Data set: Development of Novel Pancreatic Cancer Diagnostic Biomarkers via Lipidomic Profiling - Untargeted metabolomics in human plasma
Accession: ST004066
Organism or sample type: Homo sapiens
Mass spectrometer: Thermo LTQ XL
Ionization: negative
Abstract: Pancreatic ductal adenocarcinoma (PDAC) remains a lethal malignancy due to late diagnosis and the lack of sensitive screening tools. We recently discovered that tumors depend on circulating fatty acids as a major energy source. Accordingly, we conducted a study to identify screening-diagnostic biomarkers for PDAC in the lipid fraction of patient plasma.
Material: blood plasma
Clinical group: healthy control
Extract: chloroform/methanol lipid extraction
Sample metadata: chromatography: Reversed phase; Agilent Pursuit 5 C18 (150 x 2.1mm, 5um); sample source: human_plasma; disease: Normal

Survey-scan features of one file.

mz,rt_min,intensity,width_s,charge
145.1,12.09,1.9e4,28,-
105.0,12.14,2.6e4,60,-
159.1,12.14,1.7e4,8,-
201.1,12.14,1.6e4,5,-
249.0,12.25,2.0e5,97,-
306.9,12.25,3.4e4,50,-
170.9,12.25,2.8e4,59,-
680.6,12.35,3.8e4,14,-
384.9,12.37,3.3e4,47,-
670.6,12.37,2.6e4,11,-
240.9,12.37,1.7e4,15,-
103.0,12.38,7.1e4,97,-
316.9,12.46,9.4e4,56,-
238.9,12.46,5.4e4,56,-
130.0,12.67,6.5e4,49,-
129.0,12.90,1.4e4,12,-
860.7,12.91,2.4e4,17,-
859.7,12.96,4.8e4,16,-
159.1,13.13,2.0e4,46,-
138.0,13.15,1.6e4,33,-
201.1,13.16,2.0e4,50,-
187.1,13.18,2.7e4,60,-
145.1,13.22,2.0e4,55,-
157.0,13.25,2.2e4,151,-
694.6,13.57,9.3e4,18,1
684.6,13.57,5.0e4,21,-
711.6,13.62,2.5e4,12,-
685.6,13.62,2.1e4,13,-
240.9,13.77,1.9e4,9,-
187.1,13.93,2.3e4,40,-
157.0,13.94,1.8e4,5,-
145.1,14.00,1.7e4,6,-
201.1,14.06,1.6e4,7,-
240.9,14.76,1.8e4,49,-
145.1,14.76,1.7e4,4,-
240.9,15.00,2.0e4,11,-
173.1,15.09,4.9e4,170,-
187.1,15.09,2.5e4,149,-
145.1,15.22,2.1e4,66,-
201.1,15.22,1.9e4,55,-
240.9,15.22,1.8e4,10,-
250.1,15.84,4.2e4,169,-
147.0,16.16,2.0e4,5,-
147.0,16.38,2.0e4,9,-
139.0,17.17,2.1e4,15,-
119.9,17.23,4.1e4,30,-
228.9,17.23,2.1e4,8,-
147.0,17.26,8.3e4,26,-
240.9,17.42,3.5e4,32,-
316.9,17.47,3.1e5,12,-
238.9,17.47,1.2e5,27,-
306.9,17.47,9.9e4,22,-
170.9,17.47,7.6e4,30,-
249.0,17.48,5.4e5,13,-
384.9,17.48,1.2e5,10,-
105.0,17.48,5.4e4,34,-
295.0,17.56,1.5e5,12,-
362.9,17.56,9.5e4,9,-
378.9,17.56,8.0e4,10,-
159.0,17.60,5.7e5,8,1
227.0,17.60,3.6e5,12,-
310.9,17.60,1.5e5,18,-
216.9,17.60,7.6e4,5,-
273.0,17.61,7.9e4,2,-
288.9,17.62,1.5e5,5,-
304.9,17.63,8.7e4,5,-
148.9,17.63,8.4e4,5,-
191.9,17.66,7.8e4,17,-
232.9,17.68,9.0e4,35,-
129.0,17.72,5.6e4,12,-
169.0,17.86,5.2e4,9,-
91.0,17.94,5.0e5,8,-
147.0,17.94,1.8e5,46,-
344.0,17.94,1.1e5,56,-
119.9,17.94,1.0e5,44,-
97.0,18.02,5.0e4,2,-
91.0,18.14,5.5e5,4,-
91.0,18.29,6.0e5,3,-
91.0,18.43,5.3e5,4,-
306.9,18.68,5.6e4,8,-
232.9,19.01,7.8e4,12,-
378.9,19.06,4.9e4,4,-
378.9,19.24,5.3e4,4,-
306.9,19.55,5.1e4,8,-
91.0,19.57,4.4e5,4,-
306.9,19.69,5.4e4,6,-
91.0,19.79,6.8e5,4,-
91.0,19.89,5.5e5,4,-
